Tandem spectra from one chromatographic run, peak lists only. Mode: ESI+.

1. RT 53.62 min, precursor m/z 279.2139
```
149.1220(100.0)
167.1171(3.7)
201.1639(16.4)
204.7934(8.8)
205.1349(28.5)
219.1067(73.4)
223.2265(6.9)
251.1483(3.4)
```

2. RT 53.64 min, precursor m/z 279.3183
```
149.0728(100.0)
191.1359(8.9)
201.1244(22.7)
205.1285(40.8)
219.1459(62.8)
```

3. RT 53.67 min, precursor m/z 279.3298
```
149.0906(100.0)
191.1221(5.8)
201.1887(12.2)
205.1139(66.8)
219.1565(67.9)
223.0856(3.2)
243.1551(4.2)
261.2104(5.1)
```

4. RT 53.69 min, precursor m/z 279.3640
```
149.1209(82.9)
201.0093(26.4)
205.1358(68.3)
215.1909(4.4)
219.1306(100.0)
223.0974(8.8)
```

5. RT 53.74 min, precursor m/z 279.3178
```
149.1227(79.2)
201.1560(11.8)
205.1129(47.0)
215.2107(4.2)
219.1204(100.0)
223.1172(3.2)
261.2450(5.3)
```

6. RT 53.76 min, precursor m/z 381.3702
```
161.1849(19.4)
181.1764(21.4)
184.1729(10.1)
187.2266(29.1)
197.1808(65.8)
199.1844(25.4)
201.1533(17.0)
205.1183(17.7)
215.1777(90.1)
217.1183(11.3)
225.1304(24.6)
233.1936(13.6)
243.2039(100.0)
247.2089(15.5)
261.2095(78.6)
275.2119(21.4)
279.1723(21.7)
293.2437(16.3)
```

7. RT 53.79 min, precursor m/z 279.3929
```
149.1265(100.0)
201.1063(15.1)
205.1274(55.8)
219.1257(92.2)
223.1170(4.4)
261.1823(3.4)
```

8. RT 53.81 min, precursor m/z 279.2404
```
149.1092(100.0)
191.1428(4.7)
201.0870(34.0)
205.1788(41.7)
215.2106(4.9)
219.1359(72.9)
```

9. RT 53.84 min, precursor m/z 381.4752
```
169.1231(13.4)
171.1227(11.6)
173.1820(14.1)
179.1505(16.1)
181.1707(40.4)
184.2037(14.8)
187.1865(20.5)
197.1984(42.5)
199.1788(17.4)
205.1714(13.0)
215.1780(94.1)
225.1530(48.3)
233.1665(11.4)
243.1956(100.0)
261.1992(75.1)
275.2245(32.7)
279.1581(28.2)
293.1804(18.7)
```

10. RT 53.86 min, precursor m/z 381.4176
```
143.1724(11.7)
163.1118(16.2)
165.1853(12.2)
179.1393(16.9)
181.1640(19.3)
187.1615(11.1)
197.1778(44.6)
199.2003(21.8)
201.1435(21.2)
215.1544(59.3)
225.1223(34.6)
233.1672(15.2)
243.1798(100.0)
247.2348(11.0)
261.1590(87.8)
275.1991(29.5)
279.2180(11.4)
293.2565(16.8)
```

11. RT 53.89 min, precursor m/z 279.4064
```
149.1308(100.0)
173.1483(3.7)
191.0140(6.9)
201.0486(5.8)
205.1024(33.9)
219.0526(50.3)
237.8981(4.2)
```

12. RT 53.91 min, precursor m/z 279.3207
```
149.1219(100.0)
165.1483(4.6)
173.1480(3.3)
201.1324(11.1)
205.0965(63.8)
215.2730(6.4)
219.1083(99.2)
222.9485(4.2)
251.0858(4.1)
261.0233(4.1)
```

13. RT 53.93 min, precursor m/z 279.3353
```
149.1486(83.4)
179.1510(5.2)
201.1399(9.1)
205.1602(40.6)
219.1198(100.0)
223.0255(6.5)
261.2550(7.3)
```

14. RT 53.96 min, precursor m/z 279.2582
```
149.1411(90.7)
201.1055(10.2)
205.1068(22.7)
219.1356(100.0)
223.1580(5.5)
261.1054(3.2)
```

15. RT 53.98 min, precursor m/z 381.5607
```
157.1786(9.3)
163.1723(11.1)
169.1766(18.4)
179.1571(12.2)
181.1901(22.3)
187.2119(18.8)
197.1619(50.1)
199.1222(9.7)
201.1455(11.5)
205.1527(10.0)
215.1745(39.9)
219.0999(8.5)
225.1087(29.8)
243.1441(100.0)
261.1946(76.6)
275.2144(19.3)
293.2070(10.1)
363.2853(11.3)
```

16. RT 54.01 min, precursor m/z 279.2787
```
149.1242(100.0)
201.1384(12.1)
205.1492(65.8)
215.1176(3.5)
219.1421(95.9)
223.1621(7.0)
237.1526(3.0)
243.1693(6.7)
```

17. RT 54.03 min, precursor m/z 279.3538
```
149.1036(100.0)
191.2184(3.5)
201.1088(11.9)
205.1230(42.7)
219.0911(55.4)
261.1107(5.4)
```

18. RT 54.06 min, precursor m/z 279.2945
```
149.1362(83.8)
201.1515(4.3)
205.1564(28.5)
219.1155(100.0)
223.2108(3.4)
261.1784(6.0)
```

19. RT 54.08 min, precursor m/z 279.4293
```
149.1027(90.2)
191.1370(8.1)
201.1246(23.1)
205.1165(58.6)
215.1268(4.1)
219.1310(100.0)
```

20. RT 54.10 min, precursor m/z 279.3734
```
149.1161(90.6)
201.1030(20.1)
203.0857(3.1)
205.1187(44.5)
219.1447(100.0)
261.2306(11.1)
```

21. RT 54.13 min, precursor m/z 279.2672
```
149.0779(79.5)
167.1033(5.4)
201.1849(16.2)
205.1421(38.6)
219.1393(100.0)
223.0742(4.4)
```

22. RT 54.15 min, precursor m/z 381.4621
```
159.1360(6.8)
173.1216(14.1)
181.1771(17.5)
187.1558(18.1)
197.1748(32.5)
199.1399(11.4)
201.1577(17.6)
205.1422(7.4)
215.1892(41.4)
225.1679(28.6)
243.1958(100.0)
257.2451(5.9)
261.1890(67.1)
275.1686(31.3)
279.1747(7.4)
293.1706(8.9)
331.2191(7.3)
363.2690(10.0)
```

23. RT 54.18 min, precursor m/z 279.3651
```
149.1241(87.8)
201.1583(4.8)
204.8456(8.3)
205.1227(19.3)
215.0544(5.2)
219.1594(100.0)
223.1163(4.0)
261.1799(11.7)
```

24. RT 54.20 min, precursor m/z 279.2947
```
149.0977(100.0)
201.0542(4.9)
204.8425(4.3)
205.1343(21.3)
219.1289(97.8)
219.2692(14.7)
223.2106(8.8)
```

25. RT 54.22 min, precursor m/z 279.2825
```
149.1234(100.0)
159.1168(6.6)
167.1171(3.4)
201.0866(25.5)
205.1573(59.7)
215.2428(7.7)
219.1066(78.7)
261.2105(6.4)
```

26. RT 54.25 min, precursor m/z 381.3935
```
163.0950(8.9)
169.1788(8.0)
171.1527(23.6)
179.1355(7.3)
181.1832(27.0)
187.1513(21.5)
197.2337(55.7)
199.2202(21.5)
201.1481(16.0)
207.1548(12.8)
215.1693(77.2)
220.9746(7.2)
225.1362(51.0)
243.1631(100.0)
260.2419(7.6)
261.1716(86.2)
275.1195(25.1)
293.1389(15.6)
```

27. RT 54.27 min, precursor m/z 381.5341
```
159.1859(10.8)
169.1861(16.7)
181.1818(33.8)
183.1364(10.4)
197.1102(31.3)
199.2076(11.0)
201.1709(21.5)
205.1536(10.2)
215.1766(73.3)
219.2031(12.1)
225.2109(21.3)
243.1786(100.0)
247.2588(9.7)
261.1982(79.0)
275.1462(38.3)
279.1923(12.0)
293.2536(19.0)
363.1496(11.1)
```

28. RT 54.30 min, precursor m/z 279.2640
```
149.1228(100.0)
173.2239(4.1)
201.1856(3.1)
205.1025(62.4)
219.1221(85.9)
223.1790(4.4)
261.1168(4.1)
```

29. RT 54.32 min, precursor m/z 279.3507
```
149.1003(100.0)
201.0773(23.3)
205.1310(62.8)
219.0948(88.8)
243.2467(4.4)
261.2104(4.8)
```

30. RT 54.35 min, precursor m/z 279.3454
```
149.0989(100.0)
201.1527(11.1)
205.1565(16.0)
219.1198(53.5)
```

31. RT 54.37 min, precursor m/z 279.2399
```
149.1285(100.0)
201.0764(7.7)
205.0490(29.4)
219.1336(61.8)
```

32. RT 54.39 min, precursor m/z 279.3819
```
149.1249(91.4)
169.1483(3.5)
201.1009(16.1)
205.1351(48.9)
215.2176(8.3)
219.0872(100.0)
```

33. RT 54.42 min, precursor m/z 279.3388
```
149.1006(57.5)
201.1434(16.1)
205.1139(23.1)
219.1386(100.0)
261.0537(5.1)
```

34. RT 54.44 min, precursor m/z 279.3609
```
149.1359(86.1)
167.1326(10.3)
191.2192(3.9)
201.0432(13.0)
205.1674(34.8)
219.1266(100.0)
255.7108(9.5)
```

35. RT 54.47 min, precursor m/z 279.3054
```
149.1269(100.0)
201.1161(12.7)
205.1482(31.1)
219.1006(66.8)
261.1548(4.5)
```

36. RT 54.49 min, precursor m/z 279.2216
```
145.1482(6.0)
149.1233(100.0)
159.0776(5.3)
191.0916(9.1)
201.1250(22.1)
205.2239(37.5)
219.1455(97.7)
236.1796(3.2)
250.9552(6.3)
261.1000(6.7)
```

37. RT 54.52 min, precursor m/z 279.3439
```
149.1208(100.0)
201.1340(4.2)
205.1537(56.0)
216.0858(3.7)
219.1496(63.5)
222.9906(3.7)
233.1795(7.3)
238.1167(5.6)
243.1939(9.1)
261.1517(3.0)
```

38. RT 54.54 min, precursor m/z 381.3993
```
151.1737(5.6)
161.1693(5.5)
169.2102(18.1)
179.1095(9.4)
181.1300(30.4)
187.2087(8.5)
197.1738(42.5)
199.1839(20.4)
201.1625(19.0)
215.1622(46.8)
225.1958(42.9)
243.1749(100.0)
247.1519(9.7)
261.1812(56.2)
275.2009(26.8)
279.1338(9.5)
293.2274(9.9)
363.1905(9.1)
```

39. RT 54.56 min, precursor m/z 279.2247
```
148.0857(3.8)
149.0915(100.0)
201.0961(9.1)
205.1781(52.7)
219.1438(58.6)
219.2737(6.1)
223.1665(6.5)
260.2375(3.8)
261.0857(5.9)
```

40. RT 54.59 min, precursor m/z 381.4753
```
133.1258(6.3)
173.1910(7.6)
179.1649(13.0)
181.1597(19.3)
187.1673(19.5)
189.2337(12.7)
197.2045(29.2)
199.1608(18.0)
201.1753(23.0)
205.1123(8.5)
215.2180(44.8)
225.1550(18.7)
233.1568(9.0)
243.1813(100.0)
261.1783(64.1)
275.1136(7.0)
279.1245(6.3)
293.2368(8.9)
```

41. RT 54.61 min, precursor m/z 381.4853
```
159.1962(6.8)
165.1846(6.5)
173.1035(9.3)
181.1649(34.4)
187.2182(12.9)
197.1886(28.0)
199.2121(19.5)
201.1678(10.6)
203.1190(6.2)
205.1686(11.0)
215.1963(34.4)
225.1807(17.4)
233.2367(6.7)
243.1900(100.0)
261.1712(58.0)
275.1427(27.1)
279.1584(11.6)
293.1775(18.9)
```

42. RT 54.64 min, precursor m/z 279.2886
```
149.1132(83.2)
167.1560(7.0)
191.2344(3.1)
201.1928(15.3)
202.1794(4.9)
205.0634(50.6)
205.2590(4.2)
219.1170(100.0)
261.1579(4.3)
```

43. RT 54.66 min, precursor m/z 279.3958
```
149.1085(73.3)
201.1074(20.1)
205.1192(30.2)
219.1483(100.0)
223.1039(3.8)
```

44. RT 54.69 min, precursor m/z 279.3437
```
149.1448(100.0)
201.1332(16.6)
204.1168(3.0)
205.1518(45.1)
215.2419(3.9)
219.1214(85.4)
256.2448(3.2)
```

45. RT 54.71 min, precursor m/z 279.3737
```
149.0968(73.3)
201.1013(19.8)
204.8927(8.9)
205.1543(11.8)
219.1119(100.0)
243.1647(4.7)
```

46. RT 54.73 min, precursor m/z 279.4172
```
149.1256(100.0)
167.1169(5.4)
201.1762(6.4)
203.0860(3.2)
205.0743(41.5)
219.1525(83.1)
243.2258(5.3)
261.1884(6.8)
```

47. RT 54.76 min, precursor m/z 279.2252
```
149.1185(98.0)
201.1791(27.1)
205.1458(47.9)
219.1215(100.0)
223.1683(7.4)
237.9920(4.3)
261.2325(4.1)
```

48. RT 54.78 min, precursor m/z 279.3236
```
149.1363(100.0)
201.0882(15.5)
205.1210(37.9)
215.2127(9.2)
219.1452(72.3)
```

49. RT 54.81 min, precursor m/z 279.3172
```
149.1223(100.0)
167.1719(9.2)
201.0152(10.9)
205.0925(45.3)
219.1638(94.4)
233.1483(3.7)
261.1449(10.6)
261.3199(6.6)
```

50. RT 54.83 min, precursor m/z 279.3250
```
149.1204(80.0)
167.1121(4.4)
201.1426(8.4)
204.8120(8.5)
205.1461(37.2)
219.1313(100.0)
237.9767(6.7)
243.2733(4.3)
```

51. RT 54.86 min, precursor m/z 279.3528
```
149.1422(67.5)
159.1664(4.7)
167.1199(4.6)
173.2107(5.9)
191.1399(5.4)
205.1422(55.3)
219.1327(100.0)
261.2700(4.4)
```

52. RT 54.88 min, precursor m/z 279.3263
```
149.1055(100.0)
152.0542(5.3)
201.0979(15.5)
205.0738(26.0)
205.2339(7.0)
208.9933(5.3)
219.1272(75.7)
233.2713(3.2)
```

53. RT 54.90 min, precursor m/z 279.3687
```
149.1433(100.0)
191.0102(4.1)
201.1295(6.8)
205.0973(39.2)
219.1304(80.5)
261.1389(6.3)
```

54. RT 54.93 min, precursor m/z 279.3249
```
149.1289(85.4)
167.1794(4.2)
201.1900(10.5)
205.1244(52.5)
219.1303(100.0)
```

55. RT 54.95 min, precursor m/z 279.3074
```
149.1162(100.0)
150.1481(3.9)
201.1902(12.3)
204.7664(8.8)
205.1438(69.5)
219.0934(88.8)
223.0908(7.3)
251.2422(3.3)
261.2538(3.1)
```

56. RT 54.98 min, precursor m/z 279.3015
```
137.1792(5.2)
149.1436(81.1)
173.0546(6.9)
191.2415(3.5)
201.1375(7.2)
205.1485(42.3)
219.1430(100.0)
```

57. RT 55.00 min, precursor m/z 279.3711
```
149.1365(80.2)
173.1729(5.3)
201.1893(19.8)
205.0993(52.8)
219.1206(100.0)
233.1793(5.1)
243.1545(5.1)
```

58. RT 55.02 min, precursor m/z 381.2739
```
169.1988(21.2)
173.1142(16.5)
179.1727(8.1)
181.1770(22.1)
187.1820(22.7)
197.2059(30.6)
199.2389(27.0)
201.1431(20.3)
215.2014(79.3)
225.1495(34.4)
229.2143(10.9)
233.1648(9.6)
243.1445(100.0)
247.0826(10.3)
261.2029(67.4)
275.1890(28.8)
293.2298(7.8)
363.2217(8.7)
```

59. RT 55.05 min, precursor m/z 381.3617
```
171.2124(6.8)
179.1526(7.7)
181.1602(28.3)
197.2321(25.5)
199.2149(19.0)
201.1832(6.0)
215.1757(53.3)
221.1260(7.3)
225.1637(31.8)
233.1279(12.6)
243.1953(78.6)
247.2172(7.4)
257.1671(8.6)
261.1983(100.0)
274.0342(6.1)
275.1435(25.5)
279.1180(8.6)
293.2564(13.1)
```

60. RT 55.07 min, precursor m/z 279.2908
```
149.1111(100.0)
189.2419(4.3)
191.0643(5.2)
201.1082(15.0)
205.1156(57.7)
219.1140(74.2)
```

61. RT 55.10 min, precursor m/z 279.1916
```
149.1140(100.0)
201.1764(9.4)
205.1444(42.4)
219.1176(80.6)
223.2411(5.0)
243.2419(4.6)
```

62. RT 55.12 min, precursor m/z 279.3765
```
149.1357(100.0)
191.0545(3.2)
201.0572(13.4)
205.1480(51.6)
215.1482(5.7)
219.1161(73.0)
220.1189(3.2)
223.2355(6.4)
233.2121(5.4)
261.1682(5.7)
263.0544(3.3)
```

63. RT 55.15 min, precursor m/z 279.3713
```
149.0907(79.4)
155.1483(3.4)
201.0936(17.8)
205.1446(49.7)
215.2138(4.8)
219.1247(100.0)
223.2094(6.6)
261.1982(4.8)
```

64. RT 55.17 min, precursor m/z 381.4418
```
159.1872(7.7)
163.0798(9.7)
165.1946(6.9)
169.1921(13.6)
181.1737(16.0)
187.1965(13.9)
197.2075(33.9)
199.1787(11.1)
201.1893(12.1)
205.1657(7.4)
215.1748(56.0)
217.1848(12.3)
225.1553(34.7)
233.2000(10.8)
243.1537(100.0)
247.2457(13.0)
261.1712(76.5)
275.1940(12.2)
```

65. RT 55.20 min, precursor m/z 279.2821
```
149.1166(100.0)
167.0977(4.3)
191.1796(3.5)
201.1583(11.3)
205.1317(31.6)
219.1406(57.0)
237.1169(3.3)
243.2413(4.0)
261.2373(5.5)
```

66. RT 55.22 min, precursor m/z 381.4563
```
173.1941(11.7)
179.1172(23.9)
181.1190(20.5)
193.0814(9.1)
197.1922(25.3)
199.1254(16.5)
200.1866(9.6)
201.1381(21.1)
205.1882(10.1)
215.2025(63.6)
216.2106(10.7)
225.1891(25.7)
233.2084(16.9)
243.1886(100.0)
261.2194(59.5)
275.1813(36.6)
293.2319(32.2)
363.2476(7.7)
```

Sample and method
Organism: Tithonia diversifolia
Study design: Plant-insect interaction between Tithonia diversifolia and the butterfly Chlosyne lacinia was profiled by untargeted LC-MS/MS. Extracts of plant leaves and of insect feces, larvae, pupae, butterflies and eggs were compared to follow how plant metabolites are processed.
Sample: extract: methanol:water 7:3; method: positive mode, ion trap; material: leaves
Study: C.lacinia e T. diversifolia
Tags: LC-MS, Chlosyne lacinia, Tithonia diversifolia
Repository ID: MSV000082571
